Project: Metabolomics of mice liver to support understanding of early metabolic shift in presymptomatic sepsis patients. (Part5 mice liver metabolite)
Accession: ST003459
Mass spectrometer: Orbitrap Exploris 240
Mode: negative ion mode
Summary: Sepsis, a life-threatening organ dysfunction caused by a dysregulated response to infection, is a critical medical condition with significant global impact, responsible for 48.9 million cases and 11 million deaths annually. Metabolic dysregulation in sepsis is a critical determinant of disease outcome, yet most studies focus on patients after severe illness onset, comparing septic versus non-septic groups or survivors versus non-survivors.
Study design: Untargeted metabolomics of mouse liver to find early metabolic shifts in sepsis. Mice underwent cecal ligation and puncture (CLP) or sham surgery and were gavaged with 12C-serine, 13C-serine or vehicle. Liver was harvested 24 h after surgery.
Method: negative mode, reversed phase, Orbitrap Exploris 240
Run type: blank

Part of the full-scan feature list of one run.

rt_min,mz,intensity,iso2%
7.36,303.145,7.4e4,-
7.38,255.124,2.5e4,-
7.39,535.318,8.1e4,-
7.39,371.255,7.3e4,-
7.39,152.002,2.9e4,-
7.39,389.182,2.6e4,-
7.40,243.124,2.9e4,-
7.40,231.160,2.6e4,-
7.40,269.140,2.4e4,-
7.40,259.119,2.4e4,-
7.40,112.991,2.3e4,-
7.40,131.071,2.3e4,-
7.41,385.961,6.2e4,-
7.41,241.039,3.7e4,-
7.41,271.119,2.9e4,-
7.42,205.035,3.4e4,-
7.42,171.066,3.3e4,-
7.43,273.134,3.0e4,-
7.44,210.077,6.9e4,-
7.44,133.907,3.8e4,-
7.44,136.892,2.4e4,-
7.44,227.129,2.3e4,-
7.45,243.172,3.3e4,-
7.45,313.112,3.3e4,-
7.46,415.954,6.6e4,-
7.46,300.026,5.4e4,-
7.46,239.990,4.8e4,-
7.46,431.030,3.9e4,-
7.46,257.140,3.3e4,-
7.46,173.082,3.2e4,-
7.46,301.023,3.1e4,-
7.46,301.177,2.5e4,-
7.48,152.035,4.7e4,-
7.48,403.198,3.6e4,-
7.48,474.781,3.3e4,-
7.49,271.166,3.1e4,-
7.50,253.145,2.7e4,-
7.50,213.113,2.4e4,-
7.51,186.114,5.7e4,-
7.51,174.951,2.7e4,-
7.52,168.103,7.6e4,-
7.54,269.085,5.1e4,-
7.54,403.850,2.5e4,-
7.54,229.145,2.5e4,-
7.55,294.066,6.6e4,-
7.55,188.951,5.5e4,-
7.55,193.985,2.4e4,-
7.56,306.919,2.3e4,-
7.58,417.213,7.9e4,-
7.58,112.980,2.4e4,-
7.59,152.035,8.7e4,-
7.59,343.893,2.6e4,-
7.60,287.150,4.1e4,-
7.61,129.056,2.7e4,-
7.61,136.892,2.7e4,-
7.61,266.919,2.7e4,-
7.61,222.841,2.3e4,-
7.62,189.940,3.0e4,-
7.62,439.837,3.0e4,-
7.62,507.876,2.4e4,-
7.63,241.145,3.3e4,-
7.63,305.910,2.6e4,-
7.63,766.695,2.3e4,-
7.63,278.890,2.3e4,-
7.64,221.082,8.7e4,-
7.64,657.749,2.6e4,-
7.65,239.129,9.4e4,-
7.65,269.140,2.8e4,-
7.65,793.690,2.6e4,-
7.66,325.166,4.2e4,-
7.66,186.934,3.7e4,-
7.66,690.750,2.9e4,-
7.66,388.890,2.5e4,-
7.68,413.191,6.9e4,-
7.68,174.951,2.8e4,-
7.68,259.872,2.7e4,-
7.69,464.803,4.0e4,-
7.69,325.148,2.8e4,-
7.69,598.780,2.5e4,-
7.69,190.888,2.3e4,-
7.70,511.821,3.3e4,-
7.70,408.843,2.7e4,-
7.71,415.234,4.2e4,-
7.71,293.177,2.5e4,-
7.71,297.171,2.3e4,-
7.72,173.118,7.5e4,-
7.72,377.070,6.9e4,-
7.72,371.104,6.0e4,-
7.72,678.797,3.0e4,-
7.72,667.704,2.5e4,-
7.73,433.104,6.2e4,-
7.73,452.923,5.4e4,-
7.73,442.167,3.5e4,-
7.73,666.841,3.1e4,-
7.74,344.864,3.0e4,-
7.74,227.129,3.0e4,-
7.76,414.851,3.1e4,-
7.76,102.942,2.5e4,-
7.78,412.192,8.4e4,-
7.78,439.889,6.4e4,-
7.78,385.163,4.1e4,-
7.78,284.878,4.1e4,-
7.78,159.947,3.8e4,-
7.78,327.164,3.4e4,-
7.78,86.947,3.4e4,-
7.78,114.949,3.2e4,-
7.78,557.812,2.4e4,-
7.78,330.827,2.3e4,-
7.79,211.134,3.9e4,-
7.79,346.864,3.9e4,-
7.79,380.922,3.0e4,-
7.79,483.792,2.7e4,-
7.79,321.872,2.6e4,-
7.79,444.879,2.6e4,-
7.80,756.740,3.4e4,-
7.80,231.871,3.2e4,-
7.80,285.940,2.5e4,-
7.81,305.870,2.7e4,-
7.81,407.879,2.5e4,-
7.81,262.858,2.4e4,-
7.82,542.822,8.3e4,-
7.82,676.797,7.6e4,-
7.82,309.172,5.1e4,-
7.82,305.860,3.8e4,-
7.82,330.899,3.4e4,-
7.82,392.894,3.0e4,-
7.82,221.842,3.0e4,-
7.82,588.898,2.9e4,-
7.82,404.954,2.8e4,-
7.82,672.780,2.5e4,-
7.82,203.074,2.4e4,-
7.83,173.118,3.9e4,-
7.83,576.862,3.3e4,-
7.83,339.163,2.9e4,-
7.83,336.846,2.7e4,-
7.83,480.774,2.4e4,-
7.84,544.819,4.1e4,-
7.84,355.158,3.5e4,-
7.84,744.784,3.0e4,-
7.84,519.778,3.0e4,-
7.84,142.944,2.5e4,-
7.84,630.764,2.4e4,-
7.85,316.875,7.6e4,-
7.85,327.906,4.1e4,-
7.85,172.894,3.3e4,-
7.85,598.779,3.3e4,-
7.85,520.911,3.3e4,-
7.85,348.839,3.0e4,-
7.85,117.000,2.5e4,-
7.85,176.949,2.4e4,-
7.86,476.831,5.0e4,-
7.86,386.860,3.3e4,-
7.86,604.793,3.3e4,-
7.86,666.841,2.5e4,-
7.86,539.825,2.4e4,-
7.86,158.893,2.3e4,-
7.87,227.129,6.2e4,-
7.87,617.768,3.6e4,-
7.87,524.776,3.4e4,-
7.87,216.871,3.4e4,-
7.87,289.895,3.2e4,-
7.87,355.849,2.9e4,-
7.88,384.861,7.4e4,-
7.88,489.825,4.3e4,-
7.88,541.824,3.8e4,-
7.88,202.929,3.5e4,-
7.88,187.873,3.4e4,-
7.88,403.849,3.2e4,-
7.88,343.893,3.2e4,-
7.88,214.926,3.0e4,-
7.88,266.896,3.0e4,-
7.88,182.902,3.0e4,-
7.88,417.849,2.7e4,-
7.88,602.764,2.5e4,-
7.88,204.897,2.5e4,-
7.90,126.905,2.8e4,-
7.90,223.951,2.7e4,-
7.90,611.718,2.5e4,-
7.91,315.181,7.2e4,-
7.91,257.919,4.5e4,-
7.91,318.872,3.4e4,-
7.91,231.871,3.0e4,-
7.91,477.778,2.8e4,-
7.92,384.935,6.0e4,-
7.92,294.954,5.8e4,-
7.92,324.835,4.7e4,-
7.92,494.816,2.9e4,-
7.93,341.179,4.0e4,-
7.93,165.894,3.5e4,-
7.93,474.192,3.3e4,-
7.93,187.889,2.8e4,-
7.93,324.908,2.7e4,-
7.93,261.901,2.4e4,-
7.94,223.901,8.0e4,-
7.94,219.951,7.3e4,-
7.94,131.944,5.4e4,-
7.94,312.837,5.1e4,-
7.94,283.856,3.7e4,-
7.94,161.894,3.3e4,-
7.94,390.872,3.2e4,-
